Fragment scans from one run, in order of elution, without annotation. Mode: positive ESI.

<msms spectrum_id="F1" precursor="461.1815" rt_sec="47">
<mz>136.0614 137.0650 210.0784 252.1094 253.1105</mz>
<rel>1.00 0.06 0.11 0.21 0.04</rel>
</msms>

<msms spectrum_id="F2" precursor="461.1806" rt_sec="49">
<mz>136.0614 210.0806 252.1089</mz>
<rel>1.00 0.12 0.27</rel>
</msms>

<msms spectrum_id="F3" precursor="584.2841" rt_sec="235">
<mz>86.0974 120.9928 138.0530 181.1236 184.0722 185.0771 197.1108 201.0625 245.1396 250.1142 284.1021 289.0992 366.0981 384.1056 387.2036 395.6819 399.2473 402.2164 413.9835 452.1157 459.7592 468.1557 475.2058 512.1455 525.8851 556.2740 582.3093 584.2771</mz>
<rel>0.13 0.08 0.05 0.04 1.00 0.12 0.05 0.04 0.04 0.05 0.05 0.05 0.07 0.05 0.04 0.05 0.09 0.04 0.05 0.04 0.06 0.04 0.05 0.04 0.06 0.04 0.09 0.04</rel>
</msms>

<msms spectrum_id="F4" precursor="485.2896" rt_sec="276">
<mz>76.0414 143.0861 147.1140 157.0996 158.0800 159.1154 183.1170 198.1099 199.1447 200.1504 209.1322 210.1315 211.1481 213.1627 227.1432 227.1760 228.1429 302.1722 319.2415 337.2516 338.2552 412.2849 413.2847 414.2818 430.2953 456.2445 468.2403 470.2878</mz>
<rel>0.05 0.04 0.04 0.09 0.15 0.08 0.05 0.04 0.10 0.07 0.10 0.05 0.09 0.08 0.13 0.09 0.04 0.06 0.33 0.46 0.13 1.00 0.53 0.07 0.14 0.08 0.08 0.14</rel>
</msms>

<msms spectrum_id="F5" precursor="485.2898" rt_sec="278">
<mz>76.0402 157.0991 158.0816 161.1331 171.1183 183.1156 185.1315 199.1488 209.1321 211.1471 213.1626 214.1670 227.1418 227.1788 228.1457 229.1582 295.2060 295.2421 319.2434 320.2454 337.2517 338.2554 412.2849 413.2823 430.2935 431.2988 450.2347 470.2872</mz>
<rel>0.05 0.05 0.10 0.05 0.05 0.07 0.05 0.10 0.09 0.11 0.10 0.06 0.19 0.08 0.05 0.09 0.05 0.08 0.27 0.06 0.69 0.17 1.00 0.36 0.22 0.09 0.05 0.16</rel>
</msms>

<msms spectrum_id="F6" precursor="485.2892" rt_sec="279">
<mz>107.0853 157.1009 158.0809 159.1162 199.1471 209.1308 211.1469 213.1618 225.1652 227.1432 227.1779 229.1570 241.1932 295.2422 319.2404 320.2430 337.2513 338.2566 412.2838 413.2856 414.2899 430.2949 431.2983 456.2466 470.2865</mz>
<rel>0.04 0.05 0.12 0.07 0.08 0.12 0.06 0.07 0.06 0.15 0.07 0.05 0.04 0.05 0.19 0.06 0.52 0.14 1.00 0.30 0.06 0.17 0.05 0.04 0.12</rel>
</msms>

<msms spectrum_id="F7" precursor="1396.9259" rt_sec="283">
<mz>412.2845 413.2874 430.2947 431.2977 448.3052 449.3087 466.3158 467.3189 468.3212 931.6237 932.6269 933.6298</mz>
<rel>0.30 0.07 0.49 0.13 0.38 0.09 1.00 0.26 0.04 0.32 0.19 0.06</rel>
</msms>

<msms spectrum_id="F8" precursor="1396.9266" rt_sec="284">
<mz>412.2846 413.2884 430.2953 431.2990 448.3061 449.3096 466.3165 467.3196 468.3233 931.6258 932.6292 933.6321</mz>
<rel>0.31 0.08 0.50 0.13 0.37 0.10 1.00 0.26 0.05 0.29 0.16 0.05</rel>
</msms>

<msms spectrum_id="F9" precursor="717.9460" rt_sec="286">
<mz>147.1244 158.0784 159.0925 159.1151 175.1113 184.0741 203.1406 227.1416 253.1684 319.2431 337.2538 338.2569 365.1023 412.2821 413.2889 414.2863 430.2999 431.3044 458.7678 474.2587 488.3014 489.2995 504.2623 504.5388 505.2684 506.2740 507.2776 522.2827</mz>
<rel>0.04 0.07 0.04 0.08 0.06 0.07 0.06 0.09 0.04 0.10 0.31 0.14 0.05 0.73 0.09 0.05 0.15 0.11 0.04 0.05 0.08 0.08 1.00 0.05 0.21 0.04 0.05 0.04</rel>
</msms>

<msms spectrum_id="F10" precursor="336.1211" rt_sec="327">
<mz>93.0709 99.9869 107.0496 115.0853 133.0982 135.1145 164.9315 166.9838 167.1183 181.1231 184.0728 184.9768 205.1031 210.1456 227.1740 235.0263 239.8684 247.1276 248.0615 251.1781 256.9708 274.9734 308.0872 336.1196</mz>
<rel>0.07 0.08 0.06 0.05 0.05 0.06 0.05 0.07 0.08 0.07 0.08 0.05 0.05 0.06 0.06 0.05 0.05 0.05 0.06 0.05 0.07 0.05 0.11 1.00</rel>
</msms>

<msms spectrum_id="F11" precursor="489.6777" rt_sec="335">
<mz>268.0966 298.0752 305.0790 314.0862 319.0966 328.1018 333.1120 334.1153 342.1173 370.0962 388.1100 412.1080 489.6832</mz>
<rel>0.31 0.07 0.20 0.16 0.33 0.22 1.00 0.16 0.67 0.07 0.05 0.05 0.13</rel>
</msms>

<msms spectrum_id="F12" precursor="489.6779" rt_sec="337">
<mz>268.0958 305.0805 314.0867 319.0969 320.1005 328.1019 333.1116 334.1137 342.1169 343.1205 489.6784</mz>
<rel>0.24 0.11 0.14 0.23 0.06 0.21 1.00 0.09 0.60 0.05 0.13</rel>
</msms>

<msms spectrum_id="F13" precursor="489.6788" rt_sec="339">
<mz>268.0959 269.1020 280.0653 305.0802 314.0859 319.0969 320.1015 328.1017 333.1111 334.1144 342.1168 343.1205 370.0930 489.6759</mz>
<rel>0.26 0.04 0.06 0.16 0.14 0.36 0.04 0.27 1.00 0.13 0.74 0.09 0.05 0.15</rel>
</msms>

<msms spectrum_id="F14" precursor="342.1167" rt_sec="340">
<mz>69.0714 70.0708 117.0699 136.1323 179.1090 184.1134 186.2215 268.0965 269.1004 270.1005 284.0945 316.0841 326.0394 333.1121 340.3571</mz>
<rel>0.06 0.04 0.04 0.06 0.05 0.07 0.06 1.00 0.13 0.06 0.05 0.05 0.13 0.04 0.15</rel>
</msms>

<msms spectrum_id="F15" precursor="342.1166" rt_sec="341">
<mz>98.0678 115.0752 126.0560 146.0662 146.0948 180.1120 184.1188 186.2227 187.2253 200.2016 212.1033 214.9614 217.1596 253.0780 268.0951 269.1013 270.1035 276.0320 280.0622 284.0898 298.0799 313.0654 314.0470 314.0830 328.1002 340.3603</mz>
<rel>0.06 0.08 0.06 0.07 0.06 0.07 0.06 0.17 0.07 0.13 0.11 0.06 0.06 0.06 1.00 0.16 0.08 0.07 0.16 0.13 0.08 0.06 0.12 0.09 0.07 0.27</rel>
</msms>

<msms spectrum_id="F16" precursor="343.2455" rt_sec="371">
<mz>99.0886 104.9934 123.1112 127.0763 135.0049 136.0631 155.1109 155.1438 160.9889 163.1532 171.0983 179.1061 183.1016 219.0803 232.0624 240.2353 262.0398 263.2393 298.2975 303.0631 343.2449</mz>
<rel>0.06 0.05 0.06 0.05 0.06 0.05 0.05 0.14 0.05 0.05 0.05 0.06 0.05 0.06 0.05 0.18 0.06 0.05 0.06 0.06 1.00</rel>
</msms>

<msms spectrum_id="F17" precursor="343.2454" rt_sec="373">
<mz>111.1169 121.1123 137.0267 156.1471 187.1481 187.2235 210.0776 215.1068 238.0241 240.2317 241.1357 243.0930 260.9579 271.3179 283.0796 302.0880 325.2862 326.1045 328.0515 341.3609 343.2452</mz>
<rel>0.06 0.07 0.04 0.09 0.04 0.05 0.04 0.05 0.04 0.08 0.04 0.07 0.04 0.05 0.05 0.04 0.04 0.04 0.07 0.04 1.00</rel>
</msms>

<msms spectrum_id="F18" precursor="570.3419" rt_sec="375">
<mz>104.1067 124.9977 184.0724 185.0763 210.0872 222.0878 239.0864 256.0938 299.1106 312.1193 412.2051</mz>
<rel>0.09 0.07 1.00 0.10 0.05 0.05 0.04 0.09 0.11 0.14 0.06</rel>
</msms>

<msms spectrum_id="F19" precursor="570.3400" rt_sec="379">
<mz>89.0618 166.0634 168.0438 183.0588 184.0723 185.0757 210.0889 239.0921 312.1183 335.1613</mz>
<rel>0.04 0.05 0.08 0.05 1.00 0.10 0.06 0.04 0.13 0.04</rel>
</msms>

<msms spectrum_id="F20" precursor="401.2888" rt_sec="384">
<mz>106.0876 135.0416 135.1221 146.0591 165.1198 167.0329 174.9875 179.0025 208.0446 233.1861 267.1871 278.1472 283.2650 301.1012 312.0245 329.9850 371.3134 399.3165 401.2857</mz>
<rel>0.05 0.05 0.07 0.07 0.09 0.07 0.07 0.06 0.07 0.05 0.06 0.06 0.26 0.06 0.06 0.05 0.06 0.06 1.00</rel>
</msms>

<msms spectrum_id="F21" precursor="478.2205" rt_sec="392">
<mz>109.1052 113.0608 120.9634 123.0779 180.0972 184.0719 187.1028 194.0155 194.0940 211.1284 219.0172 221.0793 258.9386 275.1014 289.0001 291.2120 292.1075 296.2949 306.1430 432.1740 433.1732 443.2442 478.2211</mz>
<rel>0.06 0.04 0.04 0.04 0.04 0.04 0.04 0.04 0.03 0.04 0.03 0.04 0.05 0.04 0.03 0.04 0.04 0.08 0.04 0.03 0.04 0.04 1.00</rel>
</msms>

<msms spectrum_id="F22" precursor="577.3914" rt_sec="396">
<mz>123.1163 134.9974 177.0909 184.0761 233.0658 237.1044 246.1287 254.0459 261.0896 287.1640 310.1500 326.2023 332.1873 375.0934 519.8258 525.8986 577.3922</mz>
<rel>0.02 0.02 0.02 0.03 0.02 0.02 0.02 0.02 0.02 0.02 0.02 0.02 0.02 0.02 0.03 0.07 1.00</rel>
</msms>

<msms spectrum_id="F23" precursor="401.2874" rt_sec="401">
<mz>86.0974 112.9907 125.0012 133.0658 141.9424 157.0381 179.0678 186.0359 199.0739 233.0705 258.9371 272.1169 275.1667 283.2623 296.2944 321.2183 361.1091 401.2886</mz>
<rel>0.04 0.03 0.03 0.02 0.03 0.02 0.03 0.03 0.02 0.03 0.03 0.03 0.02 0.14 0.06 0.07 0.02 1.00</rel>
</msms>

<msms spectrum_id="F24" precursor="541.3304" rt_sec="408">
<mz>86.0987 104.1068 146.9820 184.0733 339.2884 485.2643 486.2685 504.3504 541.3300</mz>
<rel>0.04 0.41 0.13 0.05 0.12 1.00 0.13 0.04 0.04</rel>
</msms>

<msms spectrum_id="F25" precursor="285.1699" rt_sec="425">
<mz>72.0828 75.0288 84.0457 95.0470 118.9979 119.0836 121.0123 122.0131 123.0133 137.0084 137.0949 139.0078 142.9550 143.0851 152.0556 153.0020 154.0070 159.0749 173.0147 186.0659 188.1009 205.0422 219.0709 228.1127 240.1543 258.1125 268.0888 268.2202</mz>
<rel>0.06 0.07 0.07 0.05 0.13 0.06 1.00 0.12 0.05 0.38 0.05 0.07 0.09 0.06 0.05 0.22 0.05 0.05 0.05 0.06 0.05 0.07 0.06 0.05 0.06 0.12 0.06 0.05</rel>
</msms>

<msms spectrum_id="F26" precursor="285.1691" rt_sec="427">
<mz>75.0271 104.9817 118.0104 118.9964 121.0134 125.9890 126.0438 131.9488 136.0645 137.0072 140.8978 152.0536 153.0040 168.0887 177.0932 185.1160 203.0957 230.0796 268.0992</mz>
<rel>0.08 0.09 0.04 0.08 1.00 0.05 0.05 0.05 0.05 0.48 0.04 0.04 0.17 0.04 0.06 0.04 0.07 0.07 0.06</rel>
</msms>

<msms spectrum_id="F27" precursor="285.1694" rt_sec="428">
<mz>71.0492 75.0259 93.0709 104.9844 105.0701 118.9971 121.0138 123.0106 123.1128 137.0080 138.0085 139.0060 153.0049 158.0636 160.9947 183.9651 204.0875 213.1162 224.0859 227.0816 230.0738 242.2249 268.0941</mz>
<rel>0.06 0.07 0.04 0.10 0.09 0.36 1.00 0.07 0.04 0.60 0.06 0.11 0.09 0.06 0.05 0.05 0.06 0.06 0.06 0.04 0.06 0.04 0.05</rel>
</msms>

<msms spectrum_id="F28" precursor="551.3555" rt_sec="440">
<mz>110.0726 120.0902 124.9995 146.9792 167.1040 184.0717 186.0955 201.0980 205.1120 218.0302 227.1279 231.1089 238.0725 244.2133 249.9519 254.0406 255.1183 288.1307 307.1082 323.1587 340.2298 357.1476 370.1035 386.0514 419.0978 419.2251 532.1927 551.3546</mz>
<rel>0.04 0.05 0.03 0.04 0.03 0.15 0.03 0.03 0.04 0.04 0.08 0.03 0.03 0.03 0.03 0.03 0.03 0.03 0.03 0.05 0.03 0.03 0.03 0.03 0.03 0.05 0.04 1.00</rel>
</msms>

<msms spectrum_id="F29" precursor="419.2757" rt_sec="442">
<mz>57.0715 126.0242 127.0388 136.0641 146.0053 149.0268 159.0848 173.0622 184.0735 199.1071 210.0813 243.0239 243.1050 248.2005 255.0458 260.0374 261.0849 265.0914 266.0379 268.0960 308.8840 334.1647 335.1006 343.0905 417.2293 419.2756</mz>
<rel>0.05 0.04 0.04 0.04 0.03 0.03 0.04 0.04 0.04 0.03 0.21 0.04 0.03 0.03 0.04 0.04 0.03 0.03 0.03 0.07 0.03 0.05 0.04 0.03 0.04 1.00</rel>
</msms>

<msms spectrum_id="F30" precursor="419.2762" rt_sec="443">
<mz>119.0523 137.0980 155.0085 159.1205 170.1871 191.1171 192.0531 210.0774 213.1644 239.0689 254.0455 293.1348 332.2702 360.2896 372.0381 373.3333 419.2734</mz>
<rel>0.09 0.05 0.07 0.06 0.07 0.05 0.09 0.29 0.06 0.06 0.05 0.09 0.06 0.05 0.05 0.06 1.00</rel>
</msms>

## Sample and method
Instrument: impact
Time: 72 h
Setting: static 24-well plate, 37 C
Medium: SCFM2 artificial sputum medium
Run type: medium control
Study: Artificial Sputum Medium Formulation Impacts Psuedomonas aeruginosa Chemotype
